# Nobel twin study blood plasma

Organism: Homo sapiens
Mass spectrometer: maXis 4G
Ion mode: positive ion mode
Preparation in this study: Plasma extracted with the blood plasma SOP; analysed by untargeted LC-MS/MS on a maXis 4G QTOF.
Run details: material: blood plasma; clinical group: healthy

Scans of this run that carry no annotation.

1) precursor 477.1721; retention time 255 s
strong (>30%): 477.176
medium (5-30%): 475.169 439.101 402.985 345.145 342.070 301.145 299.090 281.194 258.107 257.113 255.202 245.113 242.131 191.016 189.089 187.029 130.061 123.081 118.090 89.063 86.096

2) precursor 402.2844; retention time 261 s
strong (>30%): 402.284
medium (5-30%): 342.876 341.103 335.127 312.109 271.195 226.090 213.096 186.152 168.045 157.108 144.080 143.058 139.115 115.041 111.084 105.066 99.078 99.045 85.100 85.068 85.028

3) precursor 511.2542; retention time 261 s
strong (>30%): 335.224 317.213 299.201 253.197
medium (5-30%): 405.099 396.097 384.155 339.162 336.256 336.226 336.162 318.219 297.221 271.200 254.199 246.114 189.130 165.090 153.053 141.013 136.039 86.095

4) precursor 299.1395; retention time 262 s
strong (>30%): 299.143
medium (5-30%): 297.213 274.005 271.146 261.151 256.119 240.127 237.107 227.082 226.107 222.093 211.124 202.103 187.079 183.129 182.088 180.079 166.068 137.135 123.120 104.112 95.086

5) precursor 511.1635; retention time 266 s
strong (>30%): 511.167 311.082 293.071 275.059
medium (5-30%): 312.089 294.074 276.060 249.078 211.064 193.054 175.045
weak (<5%): 509.214 307.173 297.134 265.074 259.100 231.075

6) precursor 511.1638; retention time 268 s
strong (>30%): 511.169 293.071 275.058
medium (5-30%): 494.191 334.207 311.079 297.057 294.074 284.065 281.075 276.062 274.997 259.090 257.135 249.078 229.054 193.053 175.043 152.069 88.078
weak (<5%): 304.140 247.067

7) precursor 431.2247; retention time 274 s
strong (>30%): 431.228
medium (5-30%): 123.078
weak (<5%): 429.144 414.160 398.309 370.278 309.125 299.108 282.118 282.002 273.121 243.111 237.119 235.094 231.104 227.165 227.130 198.140 149.096 149.072 146.099 135.115

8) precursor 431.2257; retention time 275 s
strong (>30%): 431.224 223.171
medium (5-30%): 429.225 428.309 428.242 411.256 381.192 347.044 331.212 309.115 267.125 259.231 195.175 179.002 176.144 151.067 137.104 133.103 133.065 131.083 113.094 101.059

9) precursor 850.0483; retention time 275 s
strong (>30%): 807.997
medium (5-30%): 809.015 790.108 774.780 675.307 649.274 601.326 583.980 573.071 568.089 349.125 299.934 299.133 264.936 258.912 248.929 245.081 243.031 236.957 139.005 138.055 95.087

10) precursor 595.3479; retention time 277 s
strong (>30%): 595.349 593.336 592.320 345.179 344.177 343.164 184.076
medium (5-30%): 587.721 587.111 576.331 483.651 471.274 470.274 377.143 317.151 285.159 272.149 251.079 157.104 110.975 104.109 96.041

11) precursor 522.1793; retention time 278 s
strong (>30%): 522.177 346.206 346.138
medium (5-30%): 498.494 451.490 434.100 402.079 354.276 347.144 333.103 325.114 313.176 302.147 299.127 233.069 231.132 219.043 213.054 194.037 173.054 167.050 165.102

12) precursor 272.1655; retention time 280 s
strong (>30%): 167.086
medium (5-30%): 272.163 183.083 168.092 166.078 165.069 155.087 152.063 88.074
